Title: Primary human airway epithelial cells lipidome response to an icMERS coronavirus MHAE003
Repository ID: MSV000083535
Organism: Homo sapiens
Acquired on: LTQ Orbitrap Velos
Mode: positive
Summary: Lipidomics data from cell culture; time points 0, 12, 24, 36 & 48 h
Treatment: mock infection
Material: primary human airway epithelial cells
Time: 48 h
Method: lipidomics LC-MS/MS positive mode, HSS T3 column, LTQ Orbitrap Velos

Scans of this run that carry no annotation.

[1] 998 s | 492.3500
363.384 [34] 364.417 [11]
379.371 [8] 380.433 [4]
405.361 [100] 447.488 [4]
474.449 [23] 475.433 [5]
483.790 [12]

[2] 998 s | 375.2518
207.136 [11] 234.123 [4]
255.232 [11] 256.235 [5]
259.144 [5] 274.168 [5]
291.194 [100] 318.181 [8]
332.233 [4] 375.251 [23]

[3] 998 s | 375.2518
259.280 [34] 274.298 [78]
275.185 [6] 291.342 [100]
292.245 [12] 317.360 [19]
318.320 [25] 319.294 [4]
331.393 [9]

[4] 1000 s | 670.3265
557.567 [5] 558.689 [6]
607.457 [86] 610.620 [7]
613.738 [4] 614.471 [6]
624.749 [4] 625.520 [14]
634.485 [4] 635.530 [38]
652.620 [14] 653.518 [100]
659.192 [8] 661.997 [21]

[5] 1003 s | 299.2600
149.074 [5] 177.152 [4]
198.202 [5] 199.167 [6]
207.077 [5] 229.241 [9]
235.166 [5] 241.109 [8]
243.300 [20] 253.314 [27]
263.302 [37] 281.349 [100]

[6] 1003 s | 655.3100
165.091 [6] 181.026 [13]
227.047 [4] 283.109 [13]
313.120 [35] 369.182 [47]
487.127 [15] 541.174 [4]
542.178 [12] 543.189 [100]
598.240 [16] 599.252 [75]
655.311 [28]

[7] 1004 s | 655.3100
543.391 [9] 598.521 [14]
599.454 [100] 600.179 [5]

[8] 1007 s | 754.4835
184.201 [19] 202.143 [7]
302.317 [13] 324.382 [7]
371.346 [100] 385.389 [34]
453.446 [90] 467.526 [25]
585.636 [6] 614.561 [12]
654.613 [87] 698.578 [4]
707.676 [25] 736.740 [4]

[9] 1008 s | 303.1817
125.088 [5] 135.108 [33]
149.139 [6] 163.085 [8]
180.205 [5] 201.152 [20]
202.043 [4] 219.234 [75]
248.290 [5] 260.160 [4]
261.251 [10] 275.301 [10]
285.342 [100]

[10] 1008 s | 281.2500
109.132 [15] 123.139 [13]
149.180 [8] 151.157 [11]
155.183 [16] 163.161 [10]
165.165 [9] 169.200 [22]
189.238 [12] 207.181 [15]
211.172 [9] 221.239 [15]
223.266 [31] 224.271 [11]
225.265 [10] 245.308 [100]
262.718 [11] 264.268 [41]

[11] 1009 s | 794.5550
233.189 [8] 277.216 [7]
479.312 [8] 497.322 [6]
507.306 [5] 563.369 [100]
581.380 [15] 647.427 [33]

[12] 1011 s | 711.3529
102.091 [9] 111.045 [6]
133.086 [24] 177.114 [7]
179.048 [13] 255.232 [100]
302.316 [5] 327.263 [9]
378.755 [5] 385.175 [9]
435.328 [8] 436.328 [6]
489.206 [6] 615.936 [5]
636.407 [6] 646.131 [6]
653.299 [20] 706.049 [6]

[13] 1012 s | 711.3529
385.394 [10] 581.559 [69]
582.668 [28] 649.216 [17]
650.398 [10] 651.525 [12]
653.430 [71] 654.562 [9]
659.192 [15] 667.501 [9]
675.614 [13] 679.608 [12]
681.492 [10] 692.706 [22]
693.634 [66] 694.677 [43]
702.540 [17] 703.266 [100]

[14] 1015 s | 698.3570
165.091 [14] 523.164 [7]
541.174 [43] 551.233 [6]
579.227 [16] 596.226 [4]
597.237 [63] 653.300 [100]

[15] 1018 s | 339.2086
283.288 [100] 283.982 [13]

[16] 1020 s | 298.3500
139.131 [4] 240.273 [5]
262.302 [5] 263.316 [77]
264.019 [10] 280.337 [100]
282.102 [5]

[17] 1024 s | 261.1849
135.141 [31] 175.163 [6]
177.194 [100] 178.095 [9]
187.206 [8] 191.219 [31]
203.233 [12] 206.124 [5]
243.303 [83] 244.051 [18]

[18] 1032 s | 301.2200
135.136 [8] 141.081 [6]
149.158 [15] 163.176 [7]
201.187 [39] 203.183 [10]
215.205 [9] 217.128 [44]
227.151 [8] 231.204 [15]
243.224 [20] 245.129 [46]
255.293 [9] 259.149 [6]
264.230 [30] 283.274 [100]
284.305 [8] 291.949 [8]

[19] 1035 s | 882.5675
184.197 [6] 298.239 [18]
385.328 [12] 467.467 [31]
499.405 [22] 581.536 [100]
585.530 [5] 668.630 [22]
750.696 [24] 782.687 [51]
865.876 [4]

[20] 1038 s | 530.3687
165.206 [5] 209.179 [9]
235.178 [11] 291.348 [7]
335.357 [15] 359.392 [12]
373.334 [100] 374.133 [5]
403.438 [13] 404.410 [28]
463.818 [5] 467.522 [8]
485.518 [86] 486.545 [9]
495.533 [4] 512.577 [18]
513.627 [6]

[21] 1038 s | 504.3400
103.039 [100] 104.042 [26]
105.043 [14] 121.065 [12]
122.068 [6] 147.065 [6]
165.091 [14] 166.094 [9]
209.117 [7] 210.120 [7]
234.193 [6] 277.216 [8]
278.220 [9] 279.223 [7]
374.188 [7] 375.191 [12]
445.232 [8] 504.343 [12]

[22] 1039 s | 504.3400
209.161 [7] 210.203 [6]
235.206 [6] 322.343 [4]
373.355 [44] 374.334 [100]
375.311 [35] 486.465 [35]
487.479 [14]

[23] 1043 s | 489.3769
105.070 [18] 119.049 [2]
140.107 [4] 223.130 [2]
233.117 [2] 335.255 [3]
362.230 [1] 377.253 [31]
474.355 [2] 489.378 [100]

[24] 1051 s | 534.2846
105.070 [100] 119.049 [16]
121.065 [5] 195.003 [8]
249.112 [28]

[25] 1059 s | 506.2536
227.210 [7] 388.425 [5]
419.333 [32] 443.449 [5]
446.440 [5] 461.397 [9]
470.516 [4] 474.535 [4]
488.490 [28] 489.413 [100]
497.748 [5]

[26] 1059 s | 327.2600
70.100 [7] 169.213 [100]
214.245 [11] 309.348 [14]

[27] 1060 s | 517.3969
140.107 [7] 277.213 [4]
363.274 [21] 388.282 [17]
431.336 [100] 461.335 [5]
487.399 [8] 517.397 [36]

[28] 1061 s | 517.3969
360.427 [4] 364.447 [59]
419.348 [6] 430.906 [14]
432.447 [10] 461.513 [56]
481.550 [5] 487.593 [100]
499.560 [22] 500.534 [15]

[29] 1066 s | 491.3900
105.070 [11] 106.073 [6]
225.146 [6] 276.206 [4]
379.269 [100] 491.394 [44]

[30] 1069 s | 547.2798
103.039 [22] 121.065 [14]
133.086 [29] 147.081 [4]
165.091 [13] 177.112 [6]
209.117 [5] 247.205 [9]
291.232 [15] 292.234 [6]
349.258 [54] 393.321 [12]
435.319 [21] 461.383 [100]

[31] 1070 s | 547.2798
349.421 [13] 417.482 [4]
435.517 [25] 461.566 [59]
529.550 [100] 530.562 [68]

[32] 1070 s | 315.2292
117.126 [20] 141.137 [10]
151.144 [14] 165.211 [73]
189.862 [8] 203.765 [21]
209.217 [43] 221.271 [10]
233.221 [100] 234.288 [11]
235.239 [20] 237.184 [10]
241.254 [30] 245.272 [63]
254.262 [14] 283.225 [13]
287.090 [85] 298.354 [27]

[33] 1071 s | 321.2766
209.264 [100]

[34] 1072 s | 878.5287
229.202 [9] 270.008 [5]
271.133 [62] 384.275 [6]
385.168 [16] 403.388 [5]
457.388 [9] 498.066 [5]
499.244 [13] 571.538 [5]
613.320 [9] 801.752 [6]
815.662 [8] 841.741 [4]
843.501 [100] 860.715 [4]
861.839 [35]

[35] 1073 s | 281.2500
121.124 [16] 123.121 [30]
127.147 [11] 137.167 [34]
151.153 [31] 165.193 [27]
169.214 [23] 181.226 [39]
189.227 [19] 205.226 [34]
206.222 [21] 207.245 [46]
211.245 [21] 223.236 [100]
224.267 [33] 225.240 [23]
253.313 [13] 264.282 [60]

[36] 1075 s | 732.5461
97.101 [5] 111.117 [4]
117.091 [15] 131.070 [6]
133.086 [100] 177.112 [26]
184.073 [62]

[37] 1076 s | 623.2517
175.112 [14] 255.078 [14]
313.120 [10] 369.182 [11]
393.086 [31] 435.096 [5]
449.149 [15] 511.127 [5]
525.180 [15] 567.190 [100]
581.241 [9] 623.252 [43]

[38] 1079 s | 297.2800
109.136 [14] 119.132 [8]
123.152 [14] 125.131 [5]
137.155 [27] 149.197 [5]
151.182 [45] 153.176 [5]
165.206 [12] 177.221 [16]
195.230 [8] 205.244 [7]
219.268 [13] 262.216 [4]
279.313 [100] 280.345 [6]

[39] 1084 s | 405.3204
123.131 [17] 276.290 [12]
279.283 [43] 303.299 [58]
304.325 [27] 317.273 [16]
319.386 [17] 331.391 [69]
332.366 [15] 333.413 [98]
345.419 [30] 347.432 [37]
349.297 [24] 363.330 [18]
375.463 [39] 386.457 [25]
388.685 [33] 390.446 [100]

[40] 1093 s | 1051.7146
385.402 [9] 467.467 [37]
585.689 [5] 668.637 [35]
750.756 [100] 868.807 [22]
952.007 [32]

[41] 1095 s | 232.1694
109.144 [38] 124.100 [8]
135.026 [28] 136.182 [19]
156.152 [4] 158.183 [38]
161.180 [12] 174.203 [13]
175.207 [44] 176.225 [13]
186.206 [5] 188.219 [6]
190.169 [48] 214.254 [100]
215.202 [51]

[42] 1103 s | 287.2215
123.141 [5] 135.168 [7]
149.161 [23] 175.212 [10]
185.177 [8] 203.216 [18]
203.922 [4] 215.276 [6]
231.282 [38] 243.299 [6]
255.191 [12] 269.267 [100]

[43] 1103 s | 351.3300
109.142 [9] 123.159 [4]
151.152 [14] 191.215 [12]
315.324 [24] 333.380 [100]
334.338 [8] 351.327 [30]

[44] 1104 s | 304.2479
90.968 [16] 95.125 [16]
149.168 [23] 170.153 [21]
190.140 [20] 216.247 [19]
224.192 [17] 230.266 [17]
234.274 [39] 245.263 [30]
248.243 [100] 249.290 [23]
258.310 [51] 259.275 [43]
262.327 [77] 285.294 [27]
287.328 [40] 289.360 [19]

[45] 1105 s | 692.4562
235.131 [12] 279.202 [4]
291.285 [15] 335.348 [10]
549.450 [9] 674.746 [10]
675.627 [100]

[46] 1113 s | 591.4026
533.448 [100] 573.632 [16]
574.569 [35]

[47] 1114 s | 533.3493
403.464 [11] 421.455 [12]
437.296 [11] 451.056 [10]
457.558 [12] 469.240 [8]
470.430 [11] 472.286 [11]
473.366 [43] 475.536 [36]
477.322 [28] 487.574 [11]
497.594 [27] 501.554 [14]
514.671 [14] 515.517 [100]
516.518 [30] 524.868 [16]

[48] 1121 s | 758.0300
149.045 [35] 167.055 [15]
184.073 [33] 221.084 [31]
225.043 [18] 239.094 [16]
281.051 [40] 299.061 [80]
340.004 [100] 341.018 [22]
344.974 [5] 355.069 [37]
359.028 [53] 415.036 [45]
429.088 [19] 495.243 [4]
503.108 [7] 518.311 [4]

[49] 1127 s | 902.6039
255.311 [29] 885.196 [11]
885.839 [100]

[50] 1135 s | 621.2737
377.055 [6] 433.117 [10]
509.149 [14] 565.211 [95]
621.273 [100]

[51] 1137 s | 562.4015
312.857 [5] 353.978 [4]
416.475 [4] 433.228 [10]
434.055 [5] 454.742 [14]
495.724 [5] 499.472 [7]
502.553 [5] 504.520 [4]
517.552 [5] 526.643 [4]
530.718 [5] 543.583 [6]
544.608 [53] 545.565 [43]
553.571 [100]

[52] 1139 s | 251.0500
97.090 [27] 107.146 [28]
112.905 [17] 114.862 [11]
117.124 [26] 123.134 [100]
137.173 [55] 139.140 [61]
147.084 [11] 176.199 [14]
192.135 [29] 222.745 [25]

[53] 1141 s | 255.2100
131.112 [10] 143.170 [6]
145.090 [21] 147.118 [6]
154.199 [5] 157.205 [15]
159.150 [9] 171.170 [21]
173.210 [6] 180.155 [5]
185.211 [27] 195.168 [61]
195.975 [6] 199.255 [96]
213.203 [16] 227.201 [9]
237.286 [100] 238.179 [11]

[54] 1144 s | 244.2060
163.197 [8] 172.201 [4]
198.242 [10] 202.086 [6]
207.162 [7] 227.259 [100]

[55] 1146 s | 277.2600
121.078 [7] 123.119 [9]
149.132 [19] 153.081 [4]
191.244 [5] 203.219 [18]
205.240 [7] 217.226 [5]
221.258 [17] 231.285 [9]
233.226 [19] 235.258 [13]
259.295 [100] 260.270 [6]

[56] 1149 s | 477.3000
364.401 [6] 365.346 [9]
420.438 [37] 421.382 [100]
422.014 [5] 459.539 [11]

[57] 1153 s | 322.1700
123.143 [5] 127.160 [5]
210.231 [5] 239.279 [7]
243.084 [4] 252.256 [8]
261.782 [8] 264.308 [11]
265.200 [100] 266.250 [7]
279.306 [9] 286.305 [7]
293.326 [6] 303.362 [56]
305.361 [23] 308.245 [37]

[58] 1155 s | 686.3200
357.242 [4] 429.228 [11]
430.200 [6] 431.204 [19]
613.374 [10] 621.427 [4]
623.527 [8] 630.544 [4]
641.532 [5] 668.781 [14]
669.538 [100] 670.144 [5]

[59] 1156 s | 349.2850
95.113 [50] 123.118 [100]
125.140 [46] 133.155 [52]
147.189 [31] 149.077 [59]
151.167 [82] 187.217 [42]
189.176 [66] 193.244 [63]
209.267 [40] 211.268 [49]
233.287 [86] 247.217 [61]
265.318 [68] 290.816 [53]
293.326 [74] 332.379 [80]

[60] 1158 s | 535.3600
395.164 [6] 402.413 [13]
420.681 [4] 447.118 [6]
473.565 [5] 474.704 [10]
475.485 [100] 476.418 [10]
477.529 [6] 479.501 [9]
490.546 [12] 503.562 [5]
516.869 [10] 517.621 [38]
518.525 [7] 523.909 [5]
526.366 [6]
